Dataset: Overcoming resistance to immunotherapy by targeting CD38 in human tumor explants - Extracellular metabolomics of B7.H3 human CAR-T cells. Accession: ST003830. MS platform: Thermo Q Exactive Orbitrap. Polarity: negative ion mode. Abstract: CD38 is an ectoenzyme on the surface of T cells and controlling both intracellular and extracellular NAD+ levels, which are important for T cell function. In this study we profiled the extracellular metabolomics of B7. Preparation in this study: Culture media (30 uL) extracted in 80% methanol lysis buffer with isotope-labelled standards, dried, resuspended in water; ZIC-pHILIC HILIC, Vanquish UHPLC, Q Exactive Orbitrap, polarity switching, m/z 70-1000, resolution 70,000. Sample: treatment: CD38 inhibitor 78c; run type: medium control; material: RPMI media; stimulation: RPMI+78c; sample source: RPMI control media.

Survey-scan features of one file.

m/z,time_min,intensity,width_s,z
389.091,4.34,9.7e5,27,1
103.003,4.34,9.5e5,22,-
438.134,4.34,6.8e5,55,-
395.968,4.34,5.8e5,27,-
464.121,4.34,3.4e5,36,-
215.056,4.34,3.0e5,26,-
544.177,4.34,2.8e5,16,-
153.996,4.34,2.4e5,22,-
141.067,4.36,1.6e6,18,1
360.156,4.38,3.8e5,46,-
87.009,4.40,1.7e6,26,-
474.172,4.40,5.9e5,20,1
132.012,4.40,4.1e5,24,-
345.065,4.40,3.2e5,15,-
188.062,4.42,5.2e5,28,-
188.986,4.42,2.8e5,14,-
172.958,4.44,2.1e6,12,-
163.062,4.44,1.1e6,7,-
232.924,4.44,1.0e6,7,-
145.052,4.44,9.7e5,5,-
148.051,4.44,8.3e5,6,-
408.105,4.44,6.4e5,14,1
108.020,4.44,4.2e5,13,-
395.065,4.44,4.0e5,29,-
86.025,4.44,2.9e5,59,-
92.025,4.44,2.4e5,28,-
137.072,4.46,2.5e6,15,-
277.017,4.46,1.2e6,8,1
329.094,4.46,1.0e6,52,1
307.126,4.46,8.4e5,52,-
389.058,4.46,4.6e5,47,-
76.779,4.46,3.2e5,55,-
219.051,4.46,3.1e5,31,-
239.076,4.46,2.6e5,31,-
158.061,4.47,3.6e5,62,-
640.219,4.47,2.5e5,15,-
238.035,4.47,2.4e5,47,-
228.138,4.49,5.6e5,52,-
263.098,4.49,4.4e5,38,-
307.097,4.51,1.1e6,52,-
233.092,4.51,4.6e5,48,-
455.075,4.51,3.3e5,23,-
465.181,4.51,3.2e5,46,-
211.024,4.53,6.1e5,11,-
157.087,4.53,4.6e5,31,-
228.117,4.53,4.0e5,23,-
351.077,4.53,3.3e5,31,-
543.109,4.55,1.3e6,15,-
177.040,4.55,6.1e5,31,-
240.085,4.55,3.7e5,31,-
144.103,4.57,6.5e5,20,-
244.054,4.59,2.9e5,23,-
236.092,4.61,1.2e6,31,-
151.003,4.61,6.4e5,9,-
244.083,4.61,4.7e5,32,-
113.048,4.61,4.5e5,16,-
544.112,4.61,3.5e5,10,-
225.040,4.61,2.8e5,29,-
117.019,4.63,1.2e6,36,-
145.014,4.63,1.1e6,20,-
227.019,4.63,9.8e5,23,-
443.063,4.63,4.7e5,10,-
103.999,4.63,3.6e5,145,-
678.236,4.63,2.4e5,22,-
89.024,4.65,1.6e6,22,-
115.070,4.65,1.2e6,15,-
391.014,4.65,4.4e5,21,-
333.063,4.65,3.9e5,14,-
199.072,4.65,3.2e5,25,-
433.062,4.67,2.6e5,20,-
147.045,4.69,1.6e6,5,-
399.023,4.69,8.4e5,14,-
210.040,4.69,6.2e5,21,-
269.030,4.69,5.0e5,28,-
309.022,4.69,3.5e5,20,-
218.054,4.69,3.1e5,29,-
220.107,4.69,2.6e5,38,-
506.150,4.69,2.6e5,20,-
243.051,4.70,2.2e6,24,-
509.077,4.70,1.5e6,21,1
85.029,4.70,1.2e6,16,-
99.009,4.70,6.7e5,22,-
169.014,4.70,6.5e5,29,-
315.035,4.70,5.3e5,28,-
150.056,4.70,4.3e5,36,-
115.003,4.72,1.0e6,28,-
221.030,4.72,8.8e5,31,-
499.138,4.72,5.2e5,16,-
628.183,4.72,3.8e5,22,-
146.082,4.72,3.4e5,40,-
235.072,4.72,2.7e5,17,-
477.051,4.74,7.7e5,22,-
725.195,4.74,4.4e5,41,1
240.051,4.74,3.7e5,24,-
312.094,4.74,3.4e5,13,-
153.030,4.74,3.2e5,36,-
155.002,4.74,2.8e5,25,-
307.093,4.76,1.2e6,57,-
573.139,4.76,8.3e5,18,-
463.084,4.76,7.2e5,18,-
